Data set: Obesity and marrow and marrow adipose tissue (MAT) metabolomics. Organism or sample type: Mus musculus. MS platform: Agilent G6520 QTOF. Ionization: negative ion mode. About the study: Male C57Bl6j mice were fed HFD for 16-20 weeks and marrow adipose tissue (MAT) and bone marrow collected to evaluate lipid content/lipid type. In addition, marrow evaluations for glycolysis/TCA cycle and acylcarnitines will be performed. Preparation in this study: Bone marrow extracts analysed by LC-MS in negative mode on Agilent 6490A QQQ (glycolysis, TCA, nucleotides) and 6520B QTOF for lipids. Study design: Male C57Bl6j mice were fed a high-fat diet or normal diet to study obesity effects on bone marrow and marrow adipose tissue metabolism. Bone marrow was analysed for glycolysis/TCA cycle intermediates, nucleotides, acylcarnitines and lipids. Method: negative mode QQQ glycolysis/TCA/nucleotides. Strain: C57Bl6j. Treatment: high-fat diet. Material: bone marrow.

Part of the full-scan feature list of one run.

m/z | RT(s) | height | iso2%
208.986 | 620 | 5.9e3 | -
124.008 | 632 | 5.4e3 | -
111.020 | 634 | 5.2e3 | -
287.053 | 635 | 7.8e3 | -
188.940 | 645 | 1.1e4 | -
198.893 | 662 | 5.5e3 | -
335.052 | 693 | 8.4e3 | -
224.981 | 693 | 6.4e3 | 37
167.022 | 694 | 1.2e5 | 1
189.003 | 694 | 6.0e3 | -
193.037 | 695 | 9.5e3 | -
145.099 | 707 | 8.1e3 | -
211.972 | 714 | 1.0e4 | -
331.016 | 716 | 7.4e3 | -
333.060 | 716 | 7.1e3 | -
189.990 | 719 | 9.3e3 | -
571.133 | 720 | 5.6e3 | -
345.029 | 724 | 1.3e4 | -
516.025 | 724 | 7.4e3 | -
500.051 | 724 | 5.3e3 | -
301.067 | 725 | 5.0e4 | -
331.025 | 725 | 1.0e4 | -
287.051 | 726 | 6.6e4 | 3
323.049 | 726 | 1.9e4 | -
132.031 | 727 | 2.8e5 | 1
361.004 | 727 | 1.5e4 | -
339.023 | 727 | 1.4e4 | -
346.990 | 727 | 1.4e4 | 11
309.033 | 727 | 1.3e4 | -
114.020 | 727 | 6.0e3 | -
154.013 | 728 | 2.2e4 | -
303.025 | 728 | 2.1e4 | 12
115.004 | 728 | 1.4e4 | -
325.008 | 728 | 9.2e3 | -
302.070 | 728 | 6.1e3 | -
362.971 | 729 | 6.4e3 | -
88.041 | 729 | 5.1e3 | -
317.041 | 730 | 1.6e4 | 12
169.987 | 732 | 6.9e3 | -
376.980 | 734 | 7.3e3 | -
315.082 | 742 | 4.8e4 | -
102.057 | 742 | 3.3e4 | -
337.064 | 742 | 1.7e4 | -
448.953 | 742 | 7.3e3 | 58
146.047 | 743 | 3.9e5 | 1
128.036 | 743 | 3.9e4 | -
331.056 | 743 | 3.1e4 | 10
353.038 | 743 | 2.9e4 | -
375.020 | 743 | 2.4e4 | -
390.994 | 743 | 2.0e4 | 18
184.002 | 743 | 2.0e4 | 10
369.013 | 743 | 1.1e4 | 15
582.012 | 743 | 7.7e3 | 24
560.030 | 743 | 7.5e3 | 22
544.056 | 743 | 7.4e3 | -
266.005 | 743 | 6.7e3 | -
597.986 | 743 | 5.4e3 | -
168.028 | 744 | 3.9e4 | -
359.046 | 744 | 1.0e4 | -
432.979 | 744 | 6.4e3 | -
204.005 | 745 | 1.9e4 | -
225.987 | 745 | 1.2e4 | -
206.003 | 745 | 6.7e3 | -
250.032 | 745 | 6.0e3 | -
124.008 | 746 | 2.5e4 | -
241.961 | 748 | 1.1e4 | -
204.914 | 763 | 6.2e3 | -
160.062 | 765 | 1.4e4 | -
418.069 | 776 | 1.2e4 | -
420.069 | 777 | 8.3e3 | -
428.029 | 781 | 1.8e4 | 3
487.102 | 781 | 9.9e3 | -
523.079 | 781 | 8.3e3 | -
437.077 | 782 | 8.0e3 | -
525.065 | 783 | 7.4e3 | 11
561.035 | 783 | 5.5e3 | 49
419.066 | 787 | 4.6e4 | -
110.899 | 813 | 6.5e3 | -
294.823 | 823 | 5.7e3 | -
220.888 | 826 | 1.1e4 | -
59.014 | 833 | 8.6e3 | -
108.902 | 841 | 8.2e3 | -
156.991 | 844 | 6.5e3 | -
236.863 | 851 | 1.1e4 | -
429.061 | 861 | 7.4e3 | -
122.986 | 868 | 5.4e3 | -
168.044 | 870 | 3.1e4 | -
218.037 | 870 | 5.5e3 | -
242.081 | 873 | 1.8e4 | -
182.060 | 874 | 6.1e3 | -
345.038 | 881 | 9.4e3 | -
366.016 | 882 | 8.1e3 | 14
328.060 | 884 | 2.5e4 | -
651.121 | 884 | 1.3e4 | -
401.993 | 884 | 8.8e3 | -
346.033 | 885 | 9.8e3 | -
419.960 | 885 | 9.3e3 | -
306.079 | 886 | 3.7e5 | 6
272.090 | 886 | 7.6e3 | -
403.984 | 886 | 7.0e3 | -
673.102 | 886 | 5.7e3 | 25
344.035 | 887 | 7.0e4 | -
417.967 | 887 | 1.2e4 | -
381.990 | 887 | 1.1e4 | -
689.076 | 887 | 7.9e3 | -
445.056 | 888 | 2.9e4 | 4
483.012 | 890 | 5.5e3 | 13
248.974 | 922 | 6.7e4 | -
177.968 | 933 | 6.8e3 | -
213.945 | 934 | 1.0e4 | -
392.921 | 934 | 6.6e3 | -
676.939 | 934 | 5.4e3 | 30
140.012 | 935 | 1.6e5 | -
318.988 | 935 | 4.4e4 | 10
78.959 | 935 | 1.9e4 | -
303.014 | 935 | 1.7e4 | -
281.032 | 935 | 1.7e4 | -
497.964 | 935 | 1.4e4 | 19
460.007 | 935 | 1.3e4 | 12
481.989 | 935 | 1.2e4 | 10
660.965 | 935 | 7.0e3 | 20
237.989 | 935 | 5.2e3 | -
444.034 | 936 | 6.0e3 | -
638.983 | 937 | 5.3e3 | -
197.971 | 942 | 8.7e3 | -
824.382 | 952 | 2.2e4 | 12
411.687 | 952 | 6.6e3 | -
318.078 | 991 | 5.9e4 | 7
356.034 | 992 | 1.0e4 | 19
293.115 | 997 | 5.7e3 | -
188.057 | 1005 | 1.6e4 | -
211.997 | 1011 | 6.1e3 | -
174.041 | 1013 | 2.2e5 | 2
130.051 | 1014 | 3.3e4 | -
114.020 | 1015 | 5.8e3 | -
161.046 | 1016 | 9.1e3 | -
187.098 | 1018 | 5.2e3 | -
129.020 | 1020 | 1.1e4 | -
147.030 | 1021 | 4.7e4 | -
135.030 | 1021 | 1.4e4 | -
117.019 | 1027 | 6.0e3 | -
717.965 | 1028 | 6.1e3 | 68
613.142 | 1030 | 2.1e4 | 7
606.077 | 1031 | 2.6e5 | 6
644.033 | 1031 | 6.4e4 | 12
302.535 | 1031 | 1.1e4 | -
701.991 | 1031 | 7.2e3 | 68
666.015 | 1031 | 7.1e3 | 16
636.047 | 1031 | 5.6e3 | -
628.059 | 1032 | 3.5e4 | -
681.989 | 1032 | 6.2e3 | -
71.014 | 1037 | 1.1e4 | -
274.027 | 1037 | 8.4e3 | -
133.015 | 1038 | 2.4e5 | 1
115.004 | 1038 | 5.9e4 | -
275.023 | 1038 | 3.3e4 | 3
629.135 | 1038 | 2.1e4 | 8
137.028 | 1038 | 8.2e3 | -
236.989 | 1039 | 5.2e3 | -
535.040 | 1042 | 8.8e3 | 7
565.050 | 1044 | 1.1e5 | 5
603.006 | 1044 | 2.6e4 | 13
587.032 | 1044 | 1.7e4 | -
300.051 | 1044 | 1.4e4 | -
558.067 | 1046 | 5.5e3 | -
425.083 | 1046 | 5.4e3 | 12
784.152 | 1049 | 1.5e4 | 10
357.091 | 1051 | 2.1e4 | -
588.077 | 1051 | 1.6e4 | 6
618.089 | 1054 | 2.3e4 | 6
656.044 | 1054 | 6.4e3 | 13
290.036 | 1056 | 1.7e4 | -
664.120 | 1061 | 5.5e3 | 8
321.051 | 1063 | 1.4e4 | 4
275.090 | 1065 | 9.2e3 | -
382.102 | 1067 | 1.5e4 | -
326.965 | 1067 | 7.9e3 | -
171.007 | 1068 | 6.9e4 | -
343.022 | 1068 | 1.0e4 | -
306.932 | 1068 | 6.2e3 | 22
290.958 | 1069 | 5.2e3 | -
300.051 | 1070 | 1.1e4 | -
268.976 | 1070 | 5.5e3 | -
243.028 | 1073 | 6.6e3 | -
265.044 | 1073 | 6.0e3 | -
229.011 | 1074 | 3.3e4 | -
134.916 | 1075 | 8.6e3 | -
326.980 | 1075 | 7.8e3 | -
289.034 | 1075 | 7.4e3 | -
252.915 | 1075 | 7.3e3 | -
216.911 | 1076 | 1.1e4 | -
96.964 | 1076 | 6.8e3 | -
118.943 | 1076 | 5.5e3 | -
232.887 | 1077 | 9.4e3 | -
174.939 | 1078 | 6.8e3 | -
356.992 | 1079 | 1.1e4 | 9
259.024 | 1080 | 3.4e4 | -
420.998 | 1081 | 5.0e4 | 9
110.986 | 1081 | 1.0e4 | -
458.955 | 1081 | 8.7e3 | 15
583.062 | 1082 | 8.8e3 | -
493.029 | 1082 | 7.0e3 | -
442.982 | 1082 | 6.8e3 | -
401.008 | 1083 | 1.2e4 | -
323.031 | 1084 | 3.4e5 | 3
647.069 | 1084 | 4.3e4 | 5
360.987 | 1084 | 1.3e4 | 10
396.964 | 1084 | 9.9e3 | -
685.027 | 1084 | 9.6e3 | 14
345.013 | 1084 | 8.1e3 | -
382.990 | 1084 | 6.1e3 | -
306.070 | 1085 | 1.0e4 | -
380.990 | 1085 | 9.8e3 | -
398.960 | 1085 | 5.2e3 | -
646.085 | 1086 | 1.3e4 | -
670.096 | 1086 | 9.4e3 | -
322.046 | 1090 | 1.5e5 | -
395.979 | 1090 | 9.7e3 | -
645.099 | 1090 | 8.4e3 | -
380.005 | 1090 | 7.5e3 | -
360.003 | 1091 | 5.7e3 | -
669.110 | 1094 | 1.0e4 | -
419.991 | 1097 | 1.6e4 | -
323.031 | 1099 | 2.2e4 | -
404.017 | 1099 | 1.5e4 | 58
715.103 | 1099 | 1.2e4 | -
368.039 | 1099 | 1.0e4 | -
670.095 | 1099 | 8.2e3 | -
384.014 | 1100 | 1.6e4 | 12
361.076 | 1100 | 1.2e4 | -
421.987 | 1100 | 6.6e3 | -
346.058 | 1101 | 4.8e5 | 2
693.122 | 1101 | 9.0e4 | 6
731.078 | 1101 | 1.7e4 | -
424.035 | 1101 | 1.4e4 | -
502.010 | 1101 | 5.2e3 | -
306.075 | 1104 | 1.9e4 | -
958.211 | 1104 | 1.4e4 | 21
996.167 | 1104 | 9.0e3 | 27
980.192 | 1104 | 7.1e3 | 22
611.148 | 1105 | 5.1e5 | 13
305.070 | 1105 | 6.2e4 | -
649.103 | 1106 | 4.9e4 | 23
633.129 | 1106 | 4.0e4 | 15
588.078 | 1107 | 1.3e4 | 7
687.059 | 1107 | 8.1e3 | 30
671.086 | 1108 | 1.3e4 | 23
810.741 | 1110 | 6.7e3 | -
322.046 | 1116 | 1.4e5 | 3
395.978 | 1116 | 9.9e3 | 45
380.004 | 1116 | 9.2e3 | 43
645.099 | 1116 | 8.0e3 | -
360.002 | 1116 | 7.5e3 | 12
211.001 | 1116 | 6.2e3 | -
344.028 | 1116 | 5.3e3 | -
172.958 | 1121 | 6.3e3 | -
875.861 | 1126 | 5.9e3 | -
864.868 | 1127 | 1.8e4 | -
856.881 | 1127 | 1.5e4 | -
845.891 | 1129 | 1.1e5 | -
362.052 | 1130 | 2.4e4 | -
563.591 | 1130 | 1.3e4 | -
894.877 | 1133 | 5.4e3 | -
992.301 | 1141 | 5.8e3 | -
825.916 | 1142 | 1.2e4 | -
992.099 | 1143 | 9.3e3 | -
991.100 | 1143 | 5.9e3 | -
991.500 | 1144 | 2.0e4 | -
991.700 | 1144 | 2.0e4 | -
991.901 | 1144 | 1.7e4 | -
991.300 | 1144 | 1.3e4 | -
826.082 | 1145 | 1.5e4 | -
214.892 | 1155 | 6.3e3 | -
232.903 | 1156 | 2.3e4 | -
466.813 | 1157 | 5.6e3 | -
96.970 | 1160 | 8.0e3 | -
352.862 | 1160 | 7.9e3 | -
234.912 | 1162 | 7.6e3 | -
334.880 | 1165 | 1.3e4 | -
452.808 | 1165 | 6.0e3 | -
216.929 | 1166 | 2.7e4 | -
194.947 | 1166 | 2.3e4 | -
174.947 | 1166 | 1.7e4 | -
198.918 | 1166 | 1.2e4 | -
450.840 | 1166 | 8.8e3 | -
330.881 | 1167 | 1.6e4 | -
314.902 | 1169 | 1.7e4 | -
176.937 | 1171 | 3.4e4 | -
254.914 | 1171 | 1.2e4 | -
414.847 | 1171 | 1.1e4 | -
236.904 | 1172 | 1.4e4 | -
128.036 | 1173 | 1.8e4 | -
595.962 | 1177 | 5.7e3 | -
379.051 | 1178 | 2.8e4 | -
482.011 | 1178 | 1.5e4 | -
497.986 | 1178 | 1.2e4 | 11
261.073 | 1178 | 6.3e3 | -
362.052 | 1179 | 3.2e5 | 2
725.111 | 1179 | 3.3e4 | 7
558.066 | 1179 | 9.7e3 | 6
440.030 | 1179 | 5.6e3 | -
763.067 | 1179 | 5.6e3 | -
747.092 | 1179 | 5.6e3 | -
445.018 | 1180 | 6.4e4 | 4
710.100 | 1181 | 7.8e4 | 7
732.082 | 1181 | 1.1e4 | -
467.000 | 1181 | 9.4e3 | -
1058.147 | 1182 | 1.2e4 | 13
504.983 | 1182 | 6.5e3 | -
271.058 | 1184 | 1.6e4 | -
347.042 | 1185 | 8.0e5 | 2
695.090 | 1185 | 3.1e5 | 6
1043.137 | 1185 | 4.0e4 | 12
733.046 | 1185 | 2.4e4 | 14
289.069 | 1185 | 2.1e4 | -
425.018 | 1185 | 2.0e4 | -
637.117 | 1185 | 1.1e4 | 9
1081.096 | 1185 | 1.1e4 | 19
407.004 | 1185 | 8.9e3 | -
717.071 | 1186 | 2.6e4 | -
1065.119 | 1186 | 1.1e4 | -
384.997 | 1188 | 2.3e4 | -
369.023 | 1188 | 1.9e4 | 4
404.999 | 1188 | 7.9e3 | -
579.028 | 1201 | 1.3e4 | 8
208.935 | 1206 | 5.2e3 | -
286.913 | 1215 | 7.0e3 | -
347.041 | 1225 | 7.2e3 | -
111.009 | 1227 | 1.6e4 | -
197.040 | 1227 | 7.4e3 | -
191.020 | 1228 | 1.5e5 | 2
294.995 | 1228 | 7.2e3 | -
129.020 | 1235 | 1.7e4 | -
628.072 | 1235 | 1.2e4 | -
173.009 | 1236 | 1.1e4 | -
629.064 | 1247 | 9.0e3 | -
652.089 | 1248 | 3.0e4 | 7
325.540 | 1248 | 7.7e3 | -
674.072 | 1248 | 5.6e3 | -
628.073 | 1250 | 2.1e4 | -
651.100 | 1252 | 5.4e4 | -
325.044 | 1253 | 1.0e4 | -
673.082 | 1253 | 8.9e3 | -
689.055 | 1253 | 7.9e3 | -
124.008 | 1255 | 5.5e3 | -
363.036 | 1257 | 8.4e3 | -
232.925 | 1260 | 1.4e4 | -
172.958 | 1265 | 8.1e3 | -
286.913 | 1266 | 8.3e3 | -
208.935 | 1266 | 5.8e3 | -
232.926 | 1281 | 1.4e4 | -
128.036 | 1281 | 8.0e3 | -
208.935 | 1283 | 6.2e3 | -
667.094 | 1284 | 7.6e3 | -
426.024 | 1290 | 3.8e4 | 3
286.913 | 1293 | 8.2e3 | -
172.958 | 1298 | 8.5e3 | -
462.068 | 1317 | 1.2e4 | 5
255.234 | 1319 | 5.7e3 | -
172.958 | 1322 | 8.9e3 | -
286.913 | 1326 | 9.4e3 | -
208.935 | 1326 | 5.9e3 | -
232.925 | 1328 | 1.5e4 | -
128.035 | 1328 | 7.4e3 | -
489.571 | 1344 | 5.2e3 | -
248.973 | 1360 | 1.0e4 | -
286.913 | 1361 | 8.5e3 | 49
232.925 | 1362 | 1.5e4 | -
172.958 | 1362 | 8.7e3 | -
255.233 | 1363 | 5.6e3 | -
128.035 | 1365 | 6.6e3 | -
208.935 | 1369 | 5.7e3 | -
248.973 | 1399 | 6.4e3 | -
128.035 | 1399 | 5.5e3 | -
286.912 | 1400 | 7.7e3 | -
232.925 | 1402 | 1.3e4 | -
172.958 | 1402 | 7.7e3 | -
232.925 | 1415 | 1.1e4 | -
286.913 | 1415 | 6.9e3 | -
172.958 | 1415 | 6.8e3 | -
248.973 | 1415 | 6.1e3 | -
128.036 | 1415 | 5.2e3 | -
232.925 | 1433 | 1.1e4 | -
286.912 | 1433 | 6.9e3 | 47
172.959 | 1433 | 6.7e3 | -
286.913 | 1448 | 7.2e3 | -
128.035 | 1449 | 6.4e3 | -
283.266 | 1450 | 5.4e3 | -
232.925 | 1451 | 1.2e4 | 18
172.958 | 1451 | 7.6e3 | -
172.958 | 1614 | 1.1e4 | -
487.285 | 1628 | 5.4e3 | -
248.974 | 1633 | 2.9e4 | -
